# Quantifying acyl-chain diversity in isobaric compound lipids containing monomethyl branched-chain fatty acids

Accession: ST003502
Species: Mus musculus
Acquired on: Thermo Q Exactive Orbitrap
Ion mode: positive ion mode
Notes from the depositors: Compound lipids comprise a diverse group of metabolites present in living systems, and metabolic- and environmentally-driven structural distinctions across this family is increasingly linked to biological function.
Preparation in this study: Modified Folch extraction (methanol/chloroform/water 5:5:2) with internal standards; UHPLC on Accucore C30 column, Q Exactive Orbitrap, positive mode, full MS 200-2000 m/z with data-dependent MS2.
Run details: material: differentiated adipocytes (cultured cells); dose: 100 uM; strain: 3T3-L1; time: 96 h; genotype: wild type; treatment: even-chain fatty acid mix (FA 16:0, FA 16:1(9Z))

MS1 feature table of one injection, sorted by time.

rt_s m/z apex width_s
1248 788.615 1.6e8 7
1248 810.596 2.1e7 7
1251 584.524 1.7e7 6
1251 589.479 1.7e7 6
1251 549.487 7.7e6 5
1251 313.273 4.9e6 6
1251 610.539 1.5e7 5
1251 770.568 1.2e7 6
1251 615.495 1.0e7 6
1251 311.257 6.8e6 5
1251 464.373 5.2e6 237
1251 575.502 3.5e6 6
1251 339.288 2.7e6 6
1252 759.636 5.9e6 6
1254 811.667 8.5e6 6
1256 638.535 1.9e7 7
1256 612.519 5.7e6 9
1256 643.490 4.1e6 6
1256 666.566 3.8e6 7
1260 746.569 1.5e7 7
1260 768.551 3.1e6 8
1261 785.652 4.5e6 6
1263 754.574 2.6e6 6
1267 413.265 1.1e7 65
1272 603.495 4.1e6 7
1273 652.550 6.5e7 6
1273 657.505 1.3e7 6
1273 680.581 1.0e7 6
1273 708.612 3.4e6 6
1273 598.540 3.3e6 7
1273 694.597 3.3e6 7
1273 381.299 2.6e6 6
1275 754.573 3.0e6 7
1279 626.535 2.6e7 13
1279 631.490 4.6e6 13
1282 565.566 6.1e7 6
1282 666.686 3.1e7 6
1282 652.670 2.2e7 6
1282 587.548 5.0e6 7
1282 638.655 4.8e6 6
1282 738.623 4.0e6 10
1282 610.624 3.8e6 6
1287 414.269 2.9e6 64
1289 813.684 1.6e7 7
1289 835.665 5.0e6 7
1293 591.495 4.9e6 6
1293 638.571 4.5e6 6
1293 643.526 3.2e6 6
1293 577.518 3.1e6 7
1293 551.503 2.7e6 6
1294 612.555 9.1e6 6
1294 617.511 8.5e6 6
1294 313.273 4.0e6 6
1294 671.521 3.9e6 15
1294 339.289 3.3e6 6
1294 694.597 2.8e6 15
1294 586.540 2.8e6 5
1294 667.527 2.7e6 6
1295 666.566 1.9e7 14
1295 662.571 4.9e6 5
1296 787.668 8.7e6 7
1298 832.663 3.0e6 5
1299 668.580 5.6e6 11
1300 640.550 3.7e7 11
1300 645.505 6.1e6 11
1300 614.535 3.9e6 7
1301 596.597 2.8e6 6
1303 813.684 5.1e6 7
1304 806.647 3.2e6 7
1315 680.581 4.1e7 7
1315 685.536 6.6e6 8
1315 708.613 4.1e6 8
1315 724.644 4.8e6 7
1315 738.659 3.2e6 7
1316 654.566 1.3e8 7
1316 659.521 1.8e7 7
1316 682.595 1.5e7 7
1316 628.550 1.3e7 11
1316 710.628 5.6e6 7
1316 696.612 5.3e6 7
1316 381.299 3.3e6 7
1316 675.495 3.0e6 7
1316 383.315 2.6e6 5
1325 593.597 2.1e7 7
1325 694.717 1.4e7 7
1325 680.702 8.6e6 7
1325 647.458 6.9e6 6
1329 694.597 1.3e7 13
1331 673.537 5.8e6 12
1331 696.612 4.6e6 13
1335 668.582 3.3e7 13
1335 815.700 6.8e6 7
1336 642.566 1.4e7 10
1338 630.618 3.0e6 6
1338 648.628 2.7e6 6
1339 708.613 1.9e7 12
1339 713.568 3.8e6 12
1339 736.643 2.6e6 13
1342 834.679 3.8e6 5
1342 812.696 2.9e6 5
1346 734.628 8.9e6 7
1346 710.627 6.8e6 8
1354 682.597 6.3e7 6
1354 687.552 8.9e6 7
1354 711.631 3.3e6 7
1354 738.659 3.1e6 8
1354 752.675 2.7e6 9
1355 383.315 3.3e6 6
1356 656.581 5.3e7 6
1356 722.628 1.0e7 15
1356 661.536 6.3e6 6
1356 712.643 2.8e6 7
1356 698.623 2.7e6 19
1362 549.487 3.1e6 7
1362 838.748 2.8e6 8
1363 748.644 4.0e6 9
1368 696.613 1.8e7 14
1368 701.568 3.1e6 15
1369 670.597 1.1e7 10
1373 736.644 3.5e7 9
1373 741.599 6.1e6 9
1375 764.670 4.7e6 16
1376 738.654 6.2e6 16
1377 710.628 3.9e7 11
1377 715.583 5.7e6 10
1380 767.615 4.6e6 12
1381 762.660 2.5e7 11
1383 788.675 4.0e6 17
1383 632.633 3.7e6 6
1383 650.644 3.2e6 6
1386 684.613 2.3e7 5
1386 689.568 2.7e6 5
1388 699.595 6.5e6 8
1388 800.714 2.6e6 7
1392 776.675 2.5e7 9
1392 750.660 2.4e7 10
1392 781.630 4.2e6 9
1392 755.615 4.0e6 10
1394 724.644 2.3e7 9
1394 729.599 3.4e6 10
1397 698.628 5.3e6 10
1401 802.691 3.1e6 10
1402 814.691 2.7e6 14
1405 812.654 9.1e6 6
1405 796.631 5.3e6 3
1407 769.630 1.1e7 11
1408 764.675 1.3e8 9
1408 874.784 5.9e6 8
1408 848.767 3.9e6 9
1409 790.691 2.8e8 8
1409 795.646 2.1e7 9
1409 818.720 1.2e7 16
1409 860.769 8.5e6 8
1409 846.753 7.4e6 9
1409 832.737 6.1e6 9
1409 519.440 5.4e6 7
1409 834.752 5.4e6 9
1409 547.471 3.5e6 8
1409 811.619 3.2e6 9
1411 738.659 6.8e7 8
1411 808.736 3.2e6 8
1412 866.722 5.4e6 7
1413 743.615 5.4e6 9
1417 712.644 1.3e7 10
1418 816.706 3.8e7 8
1418 821.662 6.4e6 8
1421 413.265 5.1e6 13
1423 892.737 1.2e7 7
1424 866.722 4.6e6 9
1426 809.661 2.3e7 8
1426 832.737 9.9e6 9
1426 860.768 5.6e6 8
1426 846.753 4.7e6 9
1426 825.635 3.3e6 8
1427 804.706 2.1e8 7
1427 874.784 6.3e6 7
1427 888.800 4.4e6 7
1427 533.455 3.4e6 7
1428 778.691 1.8e8 9
1428 848.768 6.8e6 9
1428 834.751 6.0e6 9
1428 862.783 4.5e6 9
1428 820.737 4.3e6 10
1428 752.675 6.3e7 8
1428 783.646 1.4e7 9
1428 757.630 4.4e6 9
1428 822.751 2.8e6 9
1428 808.733 2.7e6 9
1430 842.722 1.3e7 17
1432 726.659 8.5e6 9
1435 492.404 4.4e6 235
1436 830.722 1.9e7 9
1437 868.738 2.5e7 7
1437 873.693 3.8e6 7
1438 894.753 7.5e6 8
1441 906.754 2.8e6 6
1442 880.737 6.0e6 7
1443 823.676 5.5e7 9
1443 888.800 4.3e7 9
1443 846.749 3.1e7 16
